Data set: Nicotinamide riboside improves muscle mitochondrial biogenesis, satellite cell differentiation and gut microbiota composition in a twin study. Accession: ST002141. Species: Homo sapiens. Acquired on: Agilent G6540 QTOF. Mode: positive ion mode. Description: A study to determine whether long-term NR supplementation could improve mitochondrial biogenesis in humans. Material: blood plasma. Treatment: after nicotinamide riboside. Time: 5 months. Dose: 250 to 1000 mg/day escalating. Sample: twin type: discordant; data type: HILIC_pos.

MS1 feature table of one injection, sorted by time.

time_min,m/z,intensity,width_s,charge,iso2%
10.84,683.600,5.7e2,7,-,-
10.84,806.717,4.5e2,4,-,-
10.85,700.625,8.4e2,7,-,-
10.85,808.737,5.7e2,2,-,-
10.85,821.742,4.0e2,9,-,-
10.86,847.748,4.7e2,8,-,-
10.86,333.298,4.0e2,6,-,-
10.86,780.704,4.0e2,4,-,-
10.86,898.782,3.8e2,7,-,-
10.87,571.462,5.7e2,17,-,-
10.87,124.039,5.3e2,10,-,-
10.87,497.421,5.1e2,9,-,-
10.87,903.820,5.0e2,10,-,-
10.87,394.161,5.0e2,8,-,-
10.88,820.737,7.4e2,7,-,-
10.88,874.780,5.5e2,6,-,-
10.88,846.749,4.4e2,7,-,-
10.88,836.768,4.4e2,7,-,-
10.89,848.767,7.3e2,7,1,-
10.89,834.752,6.5e2,9,-,-
10.89,822.750,5.9e2,6,1,-
10.89,222.114,5.3e2,7,-,-
10.89,796.734,5.0e2,9,-,-
10.89,149.023,4.5e2,8,-,-
10.89,277.199,3.9e2,9,-,-
10.89,234.098,3.8e2,6,-,-
10.89,319.285,3.8e2,11,-,-
10.89,782.715,3.7e2,9,-,-
10.91,410.351,4.4e2,9,-,-
10.91,808.740,4.3e2,2,-,-
10.92,902.815,6.7e2,10,-,-
10.92,876.798,5.3e2,8,-,-
10.92,810.752,5.3e2,6,-,-
10.92,107.070,4.6e2,9,-,-
10.92,874.786,4.3e2,7,-,-
10.92,123.098,4.2e2,6,-,-
10.93,824.766,3.8e2,9,-,-
10.94,177.128,5.4e2,8,-,-
10.94,230.176,4.3e2,4,-,-
10.95,223.988,5.9e2,12,-,-
10.95,408.328,5.1e2,5,-,-
10.95,392.285,5.1e2,4,-,-
10.96,571.459,8.6e2,8,1,-
10.96,256.175,5.3e2,4,-,-
10.97,334.311,6.8e2,6,-,-
10.97,279.161,4.7e2,20,-,-
10.98,675.676,8.6e2,18,-,-
10.98,257.224,6.7e2,4,-,-
10.98,216.196,5.5e2,6,-,-
10.98,601.467,5.1e2,12,-,-
10.98,672.532,4.0e2,4,-,-
10.99,326.340,8.3e2,6,-,-
10.99,454.371,5.5e2,4,-,-
11.00,365.342,6.2e2,7,-,-
11.02,378.324,8.1e2,9,-,-
11.02,382.240,5.7e2,8,-,-
11.02,211.170,5.3e2,12,-,-
11.02,161.070,4.3e2,6,-,-
11.02,472.275,4.0e2,12,-,-
11.03,309.298,8.9e2,20,-,-
11.03,211.088,4.7e2,10,-,-
11.03,234.099,4.6e2,6,-,-
11.03,476.306,4.1e2,7,-,-
11.03,786.205,3.9e2,7,-,-
11.04,564.360,4.7e2,6,-,-
11.04,230.174,4.1e2,4,-,-
11.05,111.056,8.5e2,7,-,-
11.05,297.245,6.1e2,5,-,-
11.05,147.089,5.6e2,4,-,-
11.05,364.308,5.2e2,4,-,-
11.05,394.167,4.2e2,4,-,-
11.05,270.118,4.2e2,9,-,-
11.06,334.308,7.8e2,26,-,-
11.06,372.347,7.8e2,29,-,-
11.06,213.146,5.6e2,14,-,-
11.06,382.246,4.7e2,7,-,-
11.07,300.290,5.1e2,32,-,-
11.07,440.385,4.3e2,3,-,-
11.07,290.283,4.1e2,16,-,-
11.07,280.261,4.0e2,5,-,-
11.08,256.174,8.1e2,2,-,-
11.08,209.156,5.5e2,4,-,-
11.08,372.275,5.4e2,15,-,-
11.08,412.252,4.6e2,21,-,-
11.08,419.315,4.1e2,11,-,-
11.09,620.377,8.2e2,18,1,-
11.09,234.096,7.5e2,6,-,-
11.09,289.291,4.9e2,7,-,-
11.09,279.158,4.4e2,4,-,-
11.09,169.086,4.0e2,9,-,-
11.09,732.547,3.9e2,15,-,-
11.10,442.264,4.4e2,14,-,-
11.10,618.400,4.3e2,6,-,-
11.10,746.559,3.8e2,21,-,-
11.10,225.113,3.8e2,5,-,-
11.11,688.518,9.5e2,3,-,-
11.11,326.342,8.3e2,15,-,-
11.11,408.332,7.1e2,7,-,-
11.11,147.055,5.0e2,2,-,-
11.11,272.254,4.5e2,4,-,-
11.11,484.408,4.4e2,7,-,-
11.11,396.353,3.8e2,5,-,-
11.12,337.326,6.6e2,15,-,-
11.12,352.321,6.3e2,6,-,-
11.12,172.133,4.7e2,15,-,-
11.12,542.435,4.2e2,9,-,-
11.13,214.181,1.2e3,10,-,-
11.13,470.395,4.1e2,10,-,-
11.14,288.252,5.9e2,16,-,-
11.14,572.453,4.8e2,10,-,-
11.14,183.100,4.7e2,2,-,-
11.14,138.102,4.6e2,13,-,-
11.14,645.492,4.5e2,23,-,-
11.14,309.225,4.3e2,5,-,-
11.14,110.060,4.3e2,3,-,-
11.15,347.316,4.8e2,19,-,-
11.15,195.147,4.0e2,4,-,-
11.16,325.201,1.1e3,13,-,-
11.16,256.263,7.6e2,13,-,-
11.16,378.327,7.4e2,7,-,-
11.16,498.400,6.1e2,9,-,-
11.16,440.380,5.8e2,5,-,-
11.16,171.102,4.4e2,11,-,-
11.16,382.242,4.3e2,4,-,-
11.16,256.226,4.0e2,17,-,-
11.17,251.154,7.3e2,17,-,-
11.17,309.295,6.9e2,7,-,-
11.17,372.273,6.8e2,8,-,-
11.17,297.241,6.7e2,7,-,-
11.17,195.185,4.5e2,13,-,-
11.17,226.126,4.1e2,5,-,-
11.18,234.098,8.0e2,31,-,-
11.18,200.200,6.1e2,6,-,-
11.18,402.357,5.4e2,29,-,-
11.18,306.278,4.7e2,22,-,-
11.18,359.097,4.4e2,6,-,-
11.18,618.367,4.0e2,8,-,-
11.18,466.374,3.8e2,9,-,-
11.19,924.014,1.2e3,29,-,-
11.19,137.071,8.6e2,14,-,-
11.19,557.445,7.9e2,26,-,-
11.19,283.176,7.7e2,15,-,-
11.19,290.285,5.5e2,16,-,-
11.19,311.186,4.1e2,14,-,-
11.19,289.295,4.0e2,6,-,-
11.19,520.337,3.7e2,7,-,-
11.20,381.341,7.3e2,23,-,-
11.20,547.399,5.9e2,31,-,-
11.20,388.258,4.4e2,7,-,-
11.20,182.983,3.7e2,6,-,-
11.21,234.220,9.2e2,7,-,-
11.21,243.207,8.0e2,18,-,-
11.21,325.200,6.0e2,10,-,-
11.21,484.398,4.7e2,5,-,-
11.22,601.470,6.6e2,37,-,-
11.22,147.983,6.4e2,3,-,-
11.22,410.348,4.0e2,7,-,-
11.23,344.227,8.5e2,24,-,-
11.23,124.039,5.2e2,16,-,-
11.23,508.544,4.4e2,29,-,-
11.23,268.227,4.0e2,16,-,-
11.23,406.204,3.9e2,13,-,-
11.24,228.231,7.5e2,9,-,-
11.24,659.512,6.1e2,21,-,-
11.24,372.343,6.1e2,6,-,-
11.24,176.144,6.1e2,9,-,-
11.24,703.533,5.4e2,9,-,-
11.24,498.405,4.1e2,4,-,-
11.25,392.288,6.0e2,39,-,-
11.25,133.076,6.0e2,6,-,-
11.25,172.133,5.5e2,6,-,-
11.25,577.367,5.1e2,7,-,-
11.25,367.375,4.4e2,25,-,-
11.25,608.389,3.8e2,19,-,-
11.26,378.325,9.4e2,30,-,-
11.26,223.990,6.3e2,9,-,-
11.26,206.137,5.8e2,6,-,-
11.26,226.122,5.5e2,5,-,-
11.26,422.349,4.4e2,18,-,-
11.26,520.330,4.3e2,24,-,-
11.27,272.258,8.2e2,13,-,-
11.27,454.372,6.5e2,7,-,-
11.28,672.525,7.2e2,24,-,-
11.28,149.024,6.2e2,7,-,-
11.28,358.367,4.2e2,4,-,-
11.29,199.131,7.3e2,2,-,-
11.29,758.570,4.7e2,19,-,-
11.29,297.244,4.7e2,12,-,-
11.29,716.549,4.6e2,44,-,-
11.29,294.205,4.0e2,4,-,-
11.30,227.173,1.9e3,18,-,-
11.30,176.142,7.8e2,9,-,-
11.30,388.253,6.8e2,31,-,-
11.30,224.131,4.8e2,4,-,-
11.30,348.318,4.3e2,5,-,-
11.30,347.312,4.2e2,6,-,-
11.31,337.328,7.8e2,15,-,-
11.31,243.135,6.9e2,12,-,-
11.31,476.305,4.6e2,9,-,-
11.31,107.070,4.4e2,29,-,-
11.31,352.318,4.4e2,6,-,-
11.31,383.398,4.2e2,5,-,-
11.31,196.126,4.0e2,10,-,-
11.31,228.159,4.0e2,4,-,-
11.33,645.500,4.9e2,11,-,-
11.34,176.145,7.6e2,5,-,-
11.34,243.137,4.5e2,6,-,-
11.34,616.480,3.8e2,4,-,-
11.35,193.143,9.8e2,21,-,-
11.35,199.128,8.9e2,7,-,-
11.35,528.435,5.0e2,20,-,-
11.35,167.154,4.7e2,13,-,-
11.35,125.071,4.2e2,17,-,-
11.35,453.344,4.0e2,6,-,-
11.35,563.466,3.7e2,13,-,-
11.36,195.186,8.4e2,21,-,-
11.36,223.217,8.2e2,9,-,-
11.36,334.311,4.9e2,7,-,-
11.36,498.409,4.0e2,8,-,-
11.37,139.050,1.3e3,35,-,-
11.37,169.086,5.4e2,14,-,-
11.37,410.348,5.2e2,6,-,-
11.38,251.153,6.0e2,10,-,-
11.38,1229.013,4.9e2,9,-,-
11.38,181.169,4.7e2,23,-,-
11.38,228.230,4.4e2,9,-,-
11.39,178.159,7.5e2,5,-,-
11.39,251.185,7.1e2,11,-,-
11.40,123.054,6.9e2,10,-,-
11.40,429.340,5.5e2,31,-,-
11.40,224.128,5.4e2,5,-,-
11.40,283.172,4.1e2,5,-,-
11.41,454.375,6.5e2,19,-,-
11.41,227.211,5.0e2,13,-,-
11.41,484.409,4.0e2,5,-,-
11.41,406.199,4.0e2,12,-,-
11.42,391.342,1.0e3,27,-,-
11.42,327.201,5.1e2,3,-,-
11.42,172.097,4.8e2,5,-,-
11.42,280.239,4.3e2,10,-,-
11.43,239.149,1.4e3,36,1,-
11.43,300.204,7.4e2,10,-,-
11.43,354.336,7.0e2,15,-,-
11.43,111.055,5.9e2,21,-,-
11.43,133.076,5.2e2,2,-,-
11.43,313.328,5.1e2,40,-,-
11.43,89.060,4.6e2,6,-,-
11.43,432.282,4.5e2,12,-,-
11.44,394.164,6.5e2,9,-,-
11.44,138.101,4.9e2,7,-,-
11.44,318.024,4.1e2,32,-,-
11.44,528.428,3.9e2,6,-,-
11.45,319.284,7.0e2,32,-,-
11.45,255.207,4.9e2,10,-,-
11.45,250.178,4.7e2,7,-,-
11.45,349.296,4.0e2,5,-,-
11.45,252.124,3.8e2,12,-,-
11.46,213.196,7.1e2,22,-,-
11.47,224.132,4.5e2,4,-,-
11.47,356.316,4.3e2,9,-,-
11.48,164.144,7.6e2,6,-,-
11.48,311.184,5.0e2,23,-,-
11.48,288.250,4.8e2,12,-,-
11.48,369.347,4.4e2,17,-,-
11.48,242.221,4.2e2,6,-,-
11.48,298.046,3.8e2,4,-,-
11.49,262.253,7.5e2,31,-,-
11.49,440.361,5.0e2,4,-,-
11.49,352.319,4.6e2,4,-,-
11.49,167.118,4.4e2,11,-,-
11.49,178.124,3.9e2,6,-,-
11.49,344.233,3.8e2,2,-,-
11.50,209.164,7.1e2,21,-,-
11.50,110.059,5.6e2,12,-,-
11.50,244.263,3.9e2,24,-,-
11.51,365.344,7.0e2,34,-,-
11.51,572.450,5.0e2,6,-,-
11.51,470.394,4.5e2,9,-,-
11.52,497.424,1.1e3,53,-,-
11.52,137.071,9.4e2,7,-,-
11.52,126.110,5.2e2,6,-,-
11.52,61.039,4.2e2,3,-,-
11.54,237.233,1.0e3,6,-,-
11.54,392.343,6.1e2,9,-,-
11.54,256.180,5.5e2,5,-,-
11.54,124.039,5.0e2,30,-,-
11.54,290.282,4.6e2,5,-,-
11.54,267.171,4.3e2,5,-,-
11.54,147.091,4.0e2,6,-,-
11.55,408.331,6.1e2,9,-,-
11.55,211.171,5.1e2,11,-,-
11.55,406.204,3.8e2,33,-,-
11.56,337.326,8.8e2,32,-,-
11.56,659.514,6.4e2,13,-,-
11.56,251.183,6.3e2,6,-,-
11.56,251.157,5.7e2,11,-,-
11.56,112.039,5.3e2,17,-,-
11.56,566.570,5.3e2,21,-,-
11.56,267.227,5.1e2,3,-,-
11.56,255.205,4.3e2,12,-,-
11.56,476.302,4.0e2,4,-,-
11.56,162.062,3.7e2,6,-,-
11.57,141.102,5.8e2,4,-,-
11.57,201.102,5.6e2,12,-,-
11.57,92.933,5.2e2,42,-,-
11.57,224.128,5.0e2,6,-,-
11.57,542.426,5.0e2,8,-,-
11.57,396.352,4.6e2,6,-,-
11.58,277.198,8.0e2,12,-,-
11.58,245.194,7.4e2,12,-,-
11.58,289.293,6.5e2,16,-,-
11.58,150.075,6.2e2,10,-,-
11.58,344.230,5.8e2,9,-,-
11.58,442.335,4.2e2,5,-,-
11.58,149.023,4.1e2,6,-,-
11.59,133.076,6.8e2,7,-,-
11.59,283.279,4.7e2,6,-,-
11.59,227.209,4.0e2,7,-,-
11.59,222.151,4.0e2,7,-,-
11.60,251.187,5.4e2,3,-,-
11.60,498.400,4.7e2,19,-,-
11.60,121.088,4.4e2,9,-,-
11.60,297.246,3.9e2,7,-,-
11.61,280.239,8.4e2,7,-,-
11.61,200.129,4.4e2,10,-,-
11.61,128.107,4.2e2,8,-,-
11.62,242.222,9.1e2,24,-,-
11.62,453.347,5.7e2,12,-,-
11.62,371.325,5.6e2,29,-,-
11.62,294.207,5.5e2,20,-,-
11.62,198.158,4.1e2,5,-,-
11.62,182.137,3.7e2,16,-,-
11.63,213.144,7.8e2,10,-,-
11.63,193.142,7.6e2,13,-,-
11.63,440.378,5.1e2,6,-,-
11.63,341.355,4.7e2,10,-,-
11.63,171.149,4.4e2,7,-,-
11.63,298.047,4.0e2,6,-,-
11.64,385.350,1.0e3,9,-,-
11.64,372.347,6.2e2,23,-,-
11.64,211.145,5.2e2,6,-,-
11.64,305.271,4.9e2,6,-,-
11.64,383.397,3.8e2,8,-,-
11.65,343.295,8.9e2,18,-,-
11.65,72.044,8.7e2,5,-,-
11.65,89.060,8.2e2,5,-,-
11.65,166.123,5.1e2,10,-,-
11.65,155.118,3.8e2,11,-,-
11.66,363.310,1.0e3,16,-,-
11.66,159.157,1.0e3,4,-,-
11.66,125.090,1.0e3,8,-,-
11.66,234.097,8.3e2,8,-,-
11.66,256.177,6.9e2,5,-,-
11.66,484.408,4.8e2,5,-,-
11.66,198.185,4.0e2,36,-,-
11.67,514.419,4.4e2,13,-,-
11.67,227.211,4.1e2,6,-,-
11.68,242.218,7.0e2,9,-,-
11.68,462.321,5.9e2,15,-,-
11.68,408.330,5.6e2,4,-,-
11.68,212.173,5.3e2,5,-,-
11.68,152.100,4.2e2,5,-,-
11.69,309.295,8.8e2,6,-,-
11.69,369.348,4.2e2,8,-,-
11.69,309.228,3.9e2,6,-,-
11.70,316.321,1.1e3,26,-,-
11.70,153.139,6.5e2,7,-,-
11.70,223.217,6.1e2,35,-,-
11.70,364.142,5.9e2,5,-,-
11.70,228.159,4.7e2,4,-,-
11.70,252.124,4.4e2,9,-,-
11.71,396.358,4.6e2,12,-,-
11.72,239.082,1.1e3,24,-,-
11.72,169.085,8.2e2,7,-,-
11.72,391.341,7.9e2,20,-,-
11.72,208.169,7.0e2,14,-,-
11.72,388.253,4.2e2,6,-,-
11.73,200.200,4.4e2,14,-,-
11.74,1229.011,3.8e2,29,-,-
11.75,394.164,9.5e2,40,1,-
11.75,316.319,7.3e2,5,-,-
11.75,251.185,7.2e2,12,-,-
11.75,440.382,6.4e2,4,-,-
11.75,300.200,5.9e2,4,-,-
11.75,358.367,4.0e2,13,-,-
11.75,392.339,3.9e2,8,-,-
11.76,230.175,5.9e2,15,-,-
11.76,356.315,4.6e2,12,-,-
11.77,410.348,5.2e2,18,-,-
11.77,601.474,4.6e2,7,-,-
11.78,227.171,1.9e3,20,-,-
11.78,110.059,6.7e2,6,-,-
11.78,141.102,5.7e2,6,-,-
11.78,312.162,5.0e2,6,-,-
11.78,172.097,5.0e2,6,-,-
11.78,244.263,4.8e2,21,-,-
11.78,280.237,4.7e2,6,-,-
11.78,341.134,4.3e2,9,-,-
11.78,167.116,3.8e2,6,-,-
11.79,168.121,6.6e2,7,-,-
